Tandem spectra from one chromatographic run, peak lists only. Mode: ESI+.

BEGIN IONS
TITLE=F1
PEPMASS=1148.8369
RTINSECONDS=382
184.071 11
597.490 7
721.489 15
746.573 6
758.567 100
759.574 54
780.552 96
781.543 38
781.580 10
782.559 5
783.577 5
784.588 11
785.556 4
1148.847 54
END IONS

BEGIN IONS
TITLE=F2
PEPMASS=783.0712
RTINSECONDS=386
125.000 3
184.073 100
END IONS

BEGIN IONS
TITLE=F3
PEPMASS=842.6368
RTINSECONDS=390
184.073 13
784.583 100
842.636 22
END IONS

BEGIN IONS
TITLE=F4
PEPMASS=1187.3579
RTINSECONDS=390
184.075 9
623.505 9
747.513 5
772.563 6
772.594 7
780.564 6
783.571 7
784.581 87
784.637 4
785.580 14
806.563 100
807.569 17
808.580 6
1187.358 79
END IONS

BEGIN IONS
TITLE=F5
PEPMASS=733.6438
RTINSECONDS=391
184.074 100
185.077 30
186.078 12
715.602 4
END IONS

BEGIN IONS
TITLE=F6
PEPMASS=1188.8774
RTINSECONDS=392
184.074 34
528.352 13
625.507 28
784.558 10
784.586 100
785.578 42
785.604 55
786.598 32
786.609 9
792.597 7
806.573 45
807.580 54
808.586 77
809.591 37
END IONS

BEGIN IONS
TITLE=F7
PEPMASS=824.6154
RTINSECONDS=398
184.074 18
185.075 3
186.078 1
764.460 1
765.474 1
766.575 25
824.605 100
END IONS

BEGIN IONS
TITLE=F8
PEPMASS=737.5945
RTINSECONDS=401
184.073 100
185.077 41
186.078 36
734.568 5
END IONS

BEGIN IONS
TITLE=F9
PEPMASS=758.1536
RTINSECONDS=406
184.074 100
739.611 3
END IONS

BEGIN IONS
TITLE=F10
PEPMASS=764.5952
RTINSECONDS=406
184.073 10
185.077 5
186.079 5
187.080 1
579.533 19
623.513 1
764.596 100
END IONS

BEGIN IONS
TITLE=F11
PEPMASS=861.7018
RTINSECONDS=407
184.074 60
185.077 5
760.583 100
761.585 7
762.589 5
774.561 3
861.698 19
END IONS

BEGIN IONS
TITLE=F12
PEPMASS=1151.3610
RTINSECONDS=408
184.078 14
723.502 18
760.587 100
760.612 40
761.581 22
781.580 7
782.522 11
782.565 95
782.597 17
783.541 5
783.566 7
1151.354 91
END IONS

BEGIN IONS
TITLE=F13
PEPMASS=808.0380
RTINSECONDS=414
86.098 4
124.994 6
184.072 86
185.074 13
603.532 23
625.506 32
625.527 3
749.484 6
749.512 48
786.601 100
787.592 77
788.606 34
808.032 6
END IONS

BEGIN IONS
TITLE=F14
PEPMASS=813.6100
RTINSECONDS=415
184.073 15
185.076 4
186.077 2
813.610 100
END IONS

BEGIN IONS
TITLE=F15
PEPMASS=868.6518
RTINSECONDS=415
184.073 13
808.495 3
810.595 100
868.640 26
END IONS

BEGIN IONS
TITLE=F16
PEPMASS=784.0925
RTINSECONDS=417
184.074 100
185.078 6
782.572 3
END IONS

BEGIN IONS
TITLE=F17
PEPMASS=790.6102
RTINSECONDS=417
184.074 12
185.077 5
186.078 5
187.083 1
649.517 1
747.490 1
790.612 100
END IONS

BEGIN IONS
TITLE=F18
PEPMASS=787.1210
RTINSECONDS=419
125.001 5
184.074 100
END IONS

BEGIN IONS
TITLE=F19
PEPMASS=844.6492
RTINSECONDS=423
184.073 11
786.598 100
844.649 25
END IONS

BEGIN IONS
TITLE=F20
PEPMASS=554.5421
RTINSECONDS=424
253.275 3
264.268 21
265.272 41
266.275 27
282.281 4
283.285 7
506.516 4
518.520 8
535.539 4
536.532 100
554.539 26
END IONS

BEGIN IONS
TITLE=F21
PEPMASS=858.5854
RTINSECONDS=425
653.541 2
675.531 11
675.587 1
775.592 1
775.620 1
798.494 1
799.498 4
799.528 13
800.583 1
800.623 1
858.596 100
END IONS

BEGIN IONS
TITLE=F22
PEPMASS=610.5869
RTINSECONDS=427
59.062 17
264.262 3
311.267 1
312.257 2
313.262 2
313.270 1
338.278 4
339.280 3
369.378 1
534.515 2
534.533 5
575.494 12
593.500 4
610.588 100
END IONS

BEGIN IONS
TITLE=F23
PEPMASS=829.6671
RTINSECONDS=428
184.073 25
771.606 11
771.645 1
829.675 100
END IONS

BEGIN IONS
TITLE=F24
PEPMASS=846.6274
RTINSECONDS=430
184.074 18
185.083 2
661.610 2
759.614 8
787.590 2
788.578 5
788.614 16
846.637 100
END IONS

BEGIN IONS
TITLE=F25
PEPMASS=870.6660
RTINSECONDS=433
184.073 12
812.615 100
870.668 23
END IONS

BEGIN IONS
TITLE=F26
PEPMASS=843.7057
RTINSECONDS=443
184.072 31
760.594 6
785.584 16
785.646 100
843.704 24
END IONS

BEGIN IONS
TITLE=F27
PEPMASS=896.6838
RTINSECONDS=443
184.073 14
838.631 100
END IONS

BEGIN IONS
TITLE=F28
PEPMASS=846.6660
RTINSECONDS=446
184.072 18
788.615 100
END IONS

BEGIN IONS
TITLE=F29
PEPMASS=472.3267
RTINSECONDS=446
73.031 23
277.219 6
315.174 44
315.198 18
427.305 14
427.313 41
472.322 100
END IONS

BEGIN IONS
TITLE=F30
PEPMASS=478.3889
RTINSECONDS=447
88.112 92
478.394 100
END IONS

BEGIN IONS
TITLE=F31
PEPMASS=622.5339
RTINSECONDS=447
319.264 5
325.272 32
337.272 5
337.285 7
587.495 100
622.535 43
END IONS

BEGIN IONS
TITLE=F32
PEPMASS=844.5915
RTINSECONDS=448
184.074 15
639.587 5
661.525 4
661.568 9
784.526 9
785.546 21
785.604 4
786.598 100
786.675 3
END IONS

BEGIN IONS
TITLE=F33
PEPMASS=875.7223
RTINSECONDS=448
184.074 13
788.614 100
817.642 3
875.730 5
END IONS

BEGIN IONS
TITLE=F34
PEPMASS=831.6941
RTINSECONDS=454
184.074 25
185.080 1
648.510 2
772.508 2
772.625 1
773.574 1
773.652 22
802.123 1
813.677 2
831.694 100
END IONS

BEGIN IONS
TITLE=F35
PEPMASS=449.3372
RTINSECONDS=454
59.063 33
162.939 1
337.168 2
419.313 7
419.329 11
449.337 100
END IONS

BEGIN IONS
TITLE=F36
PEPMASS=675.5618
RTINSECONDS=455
59.064 20
303.208 12
675.553 100
END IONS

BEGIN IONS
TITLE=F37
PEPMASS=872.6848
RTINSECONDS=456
184.072 15
309.277 5
785.657 4
814.631 100
END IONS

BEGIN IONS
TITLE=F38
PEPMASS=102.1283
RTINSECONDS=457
58.068 2
60.047 24
60.084 22
102.130 100
END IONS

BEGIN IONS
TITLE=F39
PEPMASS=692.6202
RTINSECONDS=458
55.058 1
83.096 1
100.113 23
319.197 7
320.199 5
376.223 4
414.269 3
495.250 14
551.343 5
632.463 21
692.613 100
END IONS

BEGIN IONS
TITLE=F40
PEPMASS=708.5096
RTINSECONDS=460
495.269 14
495.287 9
551.328 31
607.383 30
663.452 42
663.486 4
708.514 100
END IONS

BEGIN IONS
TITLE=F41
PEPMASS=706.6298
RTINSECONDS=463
88.113 25
184.075 29
565.530 17
565.556 100
706.633 56
END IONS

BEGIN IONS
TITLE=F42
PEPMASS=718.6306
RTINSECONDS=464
100.113 42
184.074 84
185.080 13
319.197 50
322.205 11
369.352 6
658.488 80
718.634 100
END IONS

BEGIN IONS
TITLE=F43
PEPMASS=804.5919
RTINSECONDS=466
184.073 15
185.077 4
354.280 1
385.260 3
385.274 15
414.278 5
420.326 27
663.564 5
745.456 10
746.564 7
804.599 100
END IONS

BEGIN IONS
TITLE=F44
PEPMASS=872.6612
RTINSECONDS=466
184.073 18
796.701 4
813.682 14
814.684 100
872.651 33
END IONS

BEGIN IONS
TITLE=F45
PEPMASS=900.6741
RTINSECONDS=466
184.074 21
602.348 5
813.678 50
813.709 3
900.684 100
END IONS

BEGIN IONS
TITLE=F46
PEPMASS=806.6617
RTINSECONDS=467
184.074 100
361.271 29
387.285 10
389.291 11
446.328 27
446.345 8
484.280 9
604.602 16
665.582 84
665.616 22
747.477 19
748.616 57
748.648 14
806.673 60
END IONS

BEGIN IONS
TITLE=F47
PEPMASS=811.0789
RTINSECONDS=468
184.073 30
264.269 12
626.585 13
627.589 79
630.618 16
750.568 10
751.582 100
792.675 24
END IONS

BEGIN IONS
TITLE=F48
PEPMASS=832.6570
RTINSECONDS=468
184.073 9
612.590 1
612.619 6
630.616 2
649.508 7
649.525 1
691.579 2
691.600 2
773.515 9
774.639 25
803.107 2
832.659 100
END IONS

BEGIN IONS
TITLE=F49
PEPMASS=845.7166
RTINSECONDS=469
184.073 22
787.668 100
845.716 16
END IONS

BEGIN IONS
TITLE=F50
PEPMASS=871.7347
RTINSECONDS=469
184.073 16
813.681 100
871.734 17
END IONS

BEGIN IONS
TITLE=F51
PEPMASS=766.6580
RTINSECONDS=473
184.073 13
236.237 4
252.267 2
264.269 12
574.593 2
580.540 2
581.536 6
581.556 2
586.592 9
588.612 3
604.598 2
625.515 5
707.506 3
766.654 100
END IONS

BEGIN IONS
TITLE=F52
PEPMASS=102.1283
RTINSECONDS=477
58.068 1
60.047 38
60.084 25
74.098 2
102.129 100
END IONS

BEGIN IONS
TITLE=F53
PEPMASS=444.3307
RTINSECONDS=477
89.059 6
121.066 4
165.085 14
165.095 3
177.109 34
209.129 6
233.202 13
277.214 16
315.182 52
413.824 31
427.303 72
427.326 18
444.337 100
END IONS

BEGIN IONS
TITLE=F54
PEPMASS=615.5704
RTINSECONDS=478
313.274 8
314.270 4
314.285 6
315.277 13
316.286 4
340.278 3
340.297 5
341.290 7
342.297 7
578.529 7
579.517 14
580.528 100
598.536 13
615.568 42
END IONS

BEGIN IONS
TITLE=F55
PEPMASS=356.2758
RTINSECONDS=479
73.035 4
121.063 5
227.128 96
283.172 100
356.273 8
END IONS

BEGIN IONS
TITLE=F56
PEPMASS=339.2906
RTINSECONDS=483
55.056 1
83.088 1
97.105 3
98.976 11
135.120 4
158.993 5
159.039 3
196.145 4
256.976 5
279.060 16
339.287 100
END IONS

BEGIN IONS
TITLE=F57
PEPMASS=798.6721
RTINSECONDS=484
149.023 4
184.071 5
264.269 23
391.283 13
588.605 3
600.605 11
618.614 43
636.629 6
780.668 100
798.670 42
END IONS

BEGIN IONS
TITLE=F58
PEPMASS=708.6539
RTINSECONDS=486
88.077 10
88.111 45
100.114 5
318.213 23
495.264 7
663.425 86
708.650 100
END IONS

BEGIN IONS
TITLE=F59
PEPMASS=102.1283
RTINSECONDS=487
58.067 2
60.047 21
60.084 26
74.098 1
102.130 100
END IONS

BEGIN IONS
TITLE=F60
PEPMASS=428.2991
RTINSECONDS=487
88.113 3
88.119 3
89.058 16
102.129 19
121.068 10
177.116 7
271.156 69
277.214 9
299.146 22
428.301 100
END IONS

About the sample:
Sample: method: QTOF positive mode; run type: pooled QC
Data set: Metabolomics Workbench ST000777 - GNPS - Metabolic Adaptations to Chronic and Acute Exercise in Overweight Adults (ATX-Study) preliminary data
